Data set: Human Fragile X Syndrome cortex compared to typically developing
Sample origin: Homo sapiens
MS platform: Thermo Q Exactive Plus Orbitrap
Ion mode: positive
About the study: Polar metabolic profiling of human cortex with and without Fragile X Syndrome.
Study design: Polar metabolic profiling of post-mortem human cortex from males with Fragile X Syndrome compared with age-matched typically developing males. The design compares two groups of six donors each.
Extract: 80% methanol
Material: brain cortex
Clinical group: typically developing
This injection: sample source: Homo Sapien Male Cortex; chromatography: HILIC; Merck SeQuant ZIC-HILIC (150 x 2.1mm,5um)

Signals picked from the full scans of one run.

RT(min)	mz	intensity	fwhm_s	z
8.93	168.044	5.5e5	18	-
8.93	70.029	4.3e5	25	-
8.93	830.252	3.2e5	7	2
8.93	767.927	1.4e5	10	-
8.96	148.065	7.1e5	17	-
8.96	156.069	5.8e5	18	-
8.96	711.790	5.6e5	8	-
8.96	285.119	5.5e5	25	-
8.96	905.913	4.1e5	10	-
8.96	184.089	3.4e5	24	-
8.96	379.137	2.1e5	24	-
8.96	148.072	1.8e5	13	-
8.96	136.049	1.6e5	23	-
8.98	711.935	7.5e5	42	-
8.98	156.082	7.2e5	20	-
8.98	766.621	7.1e5	28	-
8.98	85.029	4.3e5	30	-
8.98	98.024	2.3e5	18	-
8.98	218.150	2.2e5	6	-
8.98	166.063	2.0e5	21	-
9.00	149.057	4.9e5	20	-
9.00	103.059	4.3e5	23	-
9.00	148.069	3.2e5	10	-
9.00	766.465	3.0e5	7	-
9.00	905.823	2.4e5	10	-
9.00	664.340	2.1e5	14	-
9.00	110.075	2.1e5	16	-
9.00	156.096	1.8e5	13	-
9.00	305.182	1.4e5	14	-
9.03	146.165	6.4e5	68	-
9.03	76.040	5.9e5	20	-
9.03	906.097	5.7e5	10	-
9.03	70.066	4.6e5	21	-
9.03	156.085	3.7e5	16	-
9.03	830.838	3.3e5	34	-
9.03	110.068	3.1e5	18	-
9.03	133.097	2.3e5	14	-
9.03	241.146	1.9e5	17	-
9.03	156.062	1.9e5	16	-
9.03	156.014	1.4e5	10	-
9.05	664.673	6.7e5	24	-
9.05	111.069	4.2e5	21	-
9.05	162.076	3.5e5	20	-
9.05	664.407	2.3e5	30	-
9.05	336.139	2.1e5	17	-
9.07	830.506	6.3e5	14	-
9.07	830.589	4.9e5	26	-
9.07	198.085	3.8e5	16	-
9.07	712.435	3.5e5	19	-
9.07	112.087	3.2e5	20	-
9.07	830.337	3.1e5	26	3
9.07	81.045	2.8e5	24	-
9.07	177.100	2.5e5	18	-
9.07	82.053	2.3e5	13	-
9.10	712.293	5.9e5	6	-
9.10	114.055	5.6e5	20	-
9.10	179.129	4.8e5	18	-
9.10	664.473	4.1e5	20	-
9.10	452.217	3.6e5	23	-
9.10	263.111	3.6e5	18	-
9.10	219.134	3.1e5	17	-
9.10	180.113	2.9e5	23	-
9.10	141.066	2.7e5	16	-
9.10	202.107	2.5e5	20	-
9.10	705.939	2.2e5	45	-
9.10	140.011	1.9e5	18	-
9.10	617.696	1.8e5	10	-
9.10	138.066	1.8e5	13	-
9.10	160.073	1.8e5	14	-
9.10	159.083	1.4e5	11	-
9.10	335.063	1.2e5	11	-
9.12	766.930	6.4e5	10	-
9.12	664.540	5.3e5	16	3
9.12	766.544	4.1e5	16	-
9.12	905.732	2.4e5	23	-
9.12	706.368	2.3e5	26	-
9.12	129.102	2.2e5	74	-
9.12	225.131	2.1e5	94	-
9.12	178.097	1.9e5	21	-
9.12	906.186	1.8e5	14	-
9.12	178.107	1.6e5	8	-
9.15	830.422	4.0e5	9	-
9.15	111.056	3.6e5	20	-
9.15	202.180	2.1e5	91	-
9.15	243.109	1.4e5	18	-
9.15	96.045	1.1e5	37	-
9.17	712.220	7.8e5	24	-
9.17	664.606	6.7e5	11	-
9.17	711.864	6.1e5	11	2
9.17	706.083	2.9e5	20	-
9.17	97.076	1.6e5	66	-
9.17	200.201	1.4e5	50	-
9.19	112.051	5.6e5	20	-
9.19	195.003	5.1e5	23	-
9.19	123.041	4.3e5	37	-
9.19	204.087	3.9e5	23	-
9.19	306.058	1.8e5	10	-
9.19	184.181	1.3e5	29	-
9.19	168.066	1.0e5	9	-
9.22	766.853	7.0e5	37	-
9.22	617.822	3.5e5	17	-
9.22	608.088	3.5e5	20	-
9.22	284.053	2.9e5	20	-
9.22	276.138	2.1e5	14	-
9.22	310.113	1.4e5	14	-
9.22	292.103	1.1e5	10	-
9.24	664.740	5.6e5	23	-
9.24	664.807	5.1e5	10	-
9.24	163.054	4.2e5	98	-
9.24	324.059	3.7e5	21	-
9.24	309.111	2.8e5	30	-
9.24	300.084	2.6e5	23	-
9.24	711.720	2.1e5	16	-
9.24	297.034	1.5e5	10	-
9.24	114.111	1.3e5	50	-
9.24	98.097	1.0e5	40	-
9.26	618.198	4.8e5	40	-
9.26	767.007	3.7e5	7	-
9.26	270.100	3.2e5	16	-
9.26	138.055	2.9e5	20	-
9.26	623.194	2.0e5	30	-
9.26	109.076	1.8e5	17	-
9.26	113.000	1.5e5	17	-
9.26	129.055	1.4e5	53	-
9.26	263.053	1.2e5	9	-
9.26	150.027	1.0e5	36	-
9.26	101.071	9.7e4	20	-
9.26	274.092	9.3e4	12	-
9.29	198.076	5.5e5	17	-
9.29	100.022	1.3e5	22	-
9.29	623.132	1.0e5	9	-
9.29	417.377	9.1e4	39	-
9.29	179.126	8.9e4	30	-
9.31	146.027	6.6e5	24	-
9.31	233.126	3.3e5	16	-
9.31	216.106	2.1e5	16	-
9.31	325.043	2.1e5	16	-
9.31	232.141	1.9e5	12	-
9.31	190.082	1.7e5	19	-
9.31	423.165	1.4e5	14	-
9.31	298.101	1.2e5	7	-
9.31	97.029	9.7e4	35	-
9.31	443.217	9.5e4	6	-
9.31	269.211	8.8e4	12	-
9.34	215.154	6.2e5	6	-
9.34	126.103	2.9e5	16	-
9.34	205.082	2.9e5	20	-
9.34	617.698	1.8e5	32	-
9.34	712.507	1.6e5	19	-
9.34	618.449	1.5e5	36	-
9.34	239.149	1.2e5	49	-
9.34	365.105	9.6e4	7	-
9.34	125.038	7.8e4	12	-
9.36	159.149	6.0e5	25	-
9.36	618.074	4.2e5	40	-
9.36	119.090	3.6e5	67	-
9.36	664.941	3.0e5	9	-
9.36	706.225	2.0e5	27	-
9.36	234.077	1.6e5	14	-
9.36	144.138	7.5e4	29	-
9.39	260.053	4.4e5	17	-
9.39	347.229	2.3e5	12	-
9.39	363.187	2.3e5	14	-
9.39	263.013	1.3e5	9	-
9.41	279.155	2.6e5	6	-
9.41	82.014	2.4e5	34	-
9.41	87.092	2.0e5	59	-
9.41	102.128	1.4e5	50	-
9.41	830.923	1.1e5	20	-
9.41	282.035	1.1e5	12	-
9.41	272.135	1.1e5	12	-
9.41	262.151	9.1e4	6	-
9.41	383.105	9.1e4	7	-
9.41	293.087	9.0e4	10	-
9.41	204.134	6.4e4	16	-
9.43	277.139	5.4e5	19	-
9.43	617.948	4.8e5	49	-
9.43	305.145	2.4e5	17	-
9.43	766.469	2.3e5	10	-
9.43	288.119	1.7e5	23	-
9.43	120.966	8.8e4	12	-
9.43	118.123	8.7e4	29	-
9.46	148.072	4.0e5	17	-
9.46	623.069	1.8e5	26	-
9.46	220.004	1.6e5	13	-
9.46	84.081	1.4e5	45	-
9.48	175.083	7.3e5	14	-
9.48	262.103	4.3e5	25	-
9.48	164.008	3.0e5	20	-
9.48	191.066	2.7e5	19	-
9.48	292.114	2.2e5	16	-
9.48	176.067	2.1e5	19	-
9.48	180.087	2.0e5	10	-
9.48	255.065	1.0e5	14	-
9.48	706.511	9.7e4	14	-
9.48	767.238	9.1e4	10	-
9.51	349.054	5.3e5	19	1
9.51	191.103	3.6e5	17	-
9.51	283.045	2.9e5	17	-
9.51	174.076	1.7e5	17	-
9.51	173.129	1.5e5	20	-
9.51	100.076	1.4e5	46	-
9.51	284.197	1.2e5	40	-
9.51	299.970	1.1e5	12	-
9.51	128.071	1.0e5	47	-
9.51	212.106	6.7e4	12	-
9.53	187.071	1.6e5	19	-
9.55	235.092	4.5e5	16	-
9.55	623.132	1.6e5	17	-
9.55	190.107	1.4e5	49	-
9.55	270.064	1.3e5	20	-
9.55	335.064	1.1e5	17	-
9.55	293.098	8.4e4	23	-
9.55	247.141	8.4e4	13	-
9.55	118.065	7.7e4	25	-
9.58	144.066	3.2e5	23	-
9.58	291.130	1.7e5	19	-
9.58	214.099	9.4e4	23	-
9.58	162.113	8.8e4	17	-
9.60	384.150	4.1e5	17	1
9.60	338.076	3.7e5	19	-
9.60	344.085	3.1e5	16	-
9.60	206.066	1.2e5	14	-
9.60	618.574	8.0e4	12	-
9.60	261.119	7.6e4	10	-
9.60	398.129	6.9e4	13	-
9.63	162.076	4.7e5	19	-
9.63	502.945	1.4e5	10	-
9.63	266.080	1.3e5	25	-
9.63	379.936	9.9e4	10	-
9.63	248.126	9.2e4	17	-
9.63	98.060	7.4e4	19	-
9.63	125.071	6.1e4	9	-
9.65	459.902	2.9e5	13	-
9.65	166.086	1.3e5	40	-
9.65	158.951	1.3e5	17	-
9.65	124.087	9.3e4	32	-
9.65	319.125	5.5e4	7	-
9.67	176.962	8.1e5	23	-
9.67	256.928	3.4e5	19	-
9.67	221.077	2.4e5	17	-
9.67	234.153	1.1e5	16	-
9.67	117.103	7.4e4	26	-
9.70	103.956	2.3e5	16	-
9.70	105.954	1.2e5	13	-
9.70	126.091	9.7e4	33	-
9.70	284.080	9.0e4	12	-
9.70	120.012	8.8e4	7	-
9.70	140.011	8.6e4	10	-
9.70	217.082	6.6e4	11	-
9.72	146.980	6.3e5	16	-
9.72	209.059	6.1e5	21	-
9.72	219.134	6.0e5	20	-
9.72	336.894	3.0e5	24	-
9.75	621.193	7.4e5	26	2
9.75	381.118	2.4e5	17	-
9.75	248.087	1.9e5	33	-
9.75	203.007	1.8e5	30	-
9.75	161.128	1.3e5	29	-
9.75	828.757	9.7e4	11	-
9.77	109.029	1.1e5	16	-
9.77	438.842	1.1e5	20	-
9.77	380.131	9.5e4	14	-
9.77	268.103	8.4e4	16	-
9.79	416.860	5.2e5	19	-
9.79	75.100	2.2e5	103	-
9.79	290.146	2.0e5	16	-
9.79	218.125	1.1e5	14	-
9.79	101.060	9.0e4	33	-
9.82	267.064	7.5e5	16	-
9.82	245.057	4.7e5	19	-
9.82	144.102	2.4e5	29	-
9.82	710.650	2.2e5	17	-
9.82	638.928	1.6e5	11	-
9.82	224.073	1.3e5	24	-
9.82	306.095	7.6e4	14	-
9.84	237.090	2.2e5	20	-
9.84	175.144	1.3e5	13	-
9.84	376.971	1.1e5	13	-
9.86	621.569	7.8e5	20	-
9.86	621.068	4.6e5	16	-
9.86	131.118	2.6e5	30	-
9.86	198.076	2.2e5	16	-
9.86	262.140	1.1e5	29	-
9.86	214.099	7.4e4	11	-
9.89	234.110	2.0e5	19	-
9.89	102.092	1.4e5	50	-
9.89	357.055	1.1e5	17	-
9.91	131.086	6.6e5	251	-
9.91	324.059	3.8e5	23	-
9.91	767.007	2.9e5	10	-
9.91	447.067	2.6e5	21	-
9.91	251.070	1.4e5	47	-
9.91	237.164	1.3e5	45	-
9.91	120.081	1.2e5	42	-
9.94	246.181	5.4e5	17	-
9.94	219.005	4.0e5	20	-
9.94	830.839	2.4e5	19	-
9.94	152.071	2.0e5	26	-
9.94	110.060	1.4e5	16	-
9.96	712.149	6.7e5	13	-
9.96	104.077	1.3e5	14	-
9.96	269.211	1.2e5	29	-
9.96	200.184	1.1e5	50	-
9.98	104.100	8.1e5	13	-
9.98	237.016	2.2e5	17	-
10.01	710.364	7.9e5	30	-
10.01	191.066	7.3e5	17	-
10.01	122.027	4.7e5	49	-
10.01	205.082	4.4e5	14	-
10.01	828.087	3.4e5	51	-
10.01	905.821	3.2e5	9	-
10.01	382.101	3.2e5	11	-
10.01	276.155	3.0e5	17	-
10.01	304.161	2.3e5	18	-
10.01	279.047	1.4e5	7	-
10.03	173.056	1.8e5	16	-
10.03	348.070	1.6e5	21	-
10.03	257.089	1.4e5	16	-
10.03	414.884	1.4e5	30	-
10.05	828.255	3.5e5	31	-
10.05	383.115	2.4e5	8	-
10.05	213.048	2.1e5	11	-
10.05	359.085	1.9e5	10	-
10.08	709.647	7.0e5	26	-
10.08	198.097	4.3e5	8	-
10.08	294.112	3.8e5	20	-
10.08	158.027	3.5e5	11	-
10.08	508.002	2.9e5	17	-
10.08	244.066	2.7e5	16	-
10.08	906.095	2.7e5	18	-
10.08	827.752	2.1e5	18	-
10.08	116.107	2.0e5	40	-
10.08	120.066	1.9e5	76	-
10.08	334.124	1.4e5	13	-
10.10	274.014	4.6e5	13	-
10.10	828.421	4.1e5	7	-
10.10	122.081	3.2e5	36	-
10.10	235.129	1.9e5	11	-
10.10	166.086	1.4e5	13	-
10.10	290.146	1.2e5	14	-
10.13	830.504	4.0e5	21	-
10.13	828.588	3.7e5	13	-
10.13	107.115	2.0e5	18	-
10.13	310.123	1.8e5	16	-
10.15	710.506	4.0e5	31	-
10.15	346.125	2.8e5	13	-
10.15	298.052	1.8e5	24	-
10.15	405.009	1.7e5	10	-
10.15	70.129	1.5e5	6	-
10.15	383.103	1.1e5	8	-
10.17	205.118	7.3e5	14	-
10.17	827.919	3.4e5	31	-
10.17	429.090	1.9e5	23	-
10.20	291.130	6.8e5	14	-
10.20	234.077	2.8e5	6	-
10.20	375.114	2.3e5	21	-
10.20	104.131	2.0e5	23	-
10.20	348.140	1.5e5	16	-
10.22	104.142	7.5e5	18	-
10.22	664.540	5.0e5	10	-
10.22	428.098	4.0e5	21	-
10.22	766.853	3.2e5	13	-
10.22	668.155	1.6e5	14	-
10.24	712.149	5.3e5	16	-
10.24	712.221	5.0e5	7	-
10.24	664.739	3.0e5	16	-
10.24	475.203	1.2e5	7	-
10.27	408.161	4.0e5	21	-
10.27	664.472	3.9e5	13	-
10.27	709.647	2.7e5	20	-
10.27	988.761	2.5e5	10	-
10.27	182.084	1.4e5	20	-
10.27	85.048	1.4e5	21	-
10.27	306.093	1.2e5	13	-
10.27	744.082	1.2e5	13	-
10.29	152.057	5.6e5	21	-
10.29	767.008	4.8e5	10	-
10.29	766.622	4.4e5	7	-
10.29	647.144	2.1e5	20	-
10.29	767.083	1.6e5	11	-
10.31	621.444	7.1e5	23	-
10.31	265.112	5.0e5	39	-
10.31	621.066	1.7e5	14	-
10.31	618.072	1.6e5	17	-
10.31	195.077	1.4e5	16	-
10.34	352.117	4.4e5	23	-
10.34	130.086	3.0e5	23	-
10.34	245.077	2.7e5	17	-
10.34	122.071	2.4e5	41	-
10.36	136.039	2.6e5	14	-
10.36	830.590	2.3e5	7	-
10.36	618.199	1.6e5	14	-
10.39	269.077	6.5e5	20	-
10.39	828.254	5.4e5	7	-
10.39	766.699	3.3e5	11	-
10.39	711.721	1.6e5	11	-
10.39	130.123	1.3e5	19	-
10.39	127.039	1.2e5	16	-
10.39	609.188	1.2e5	17	-
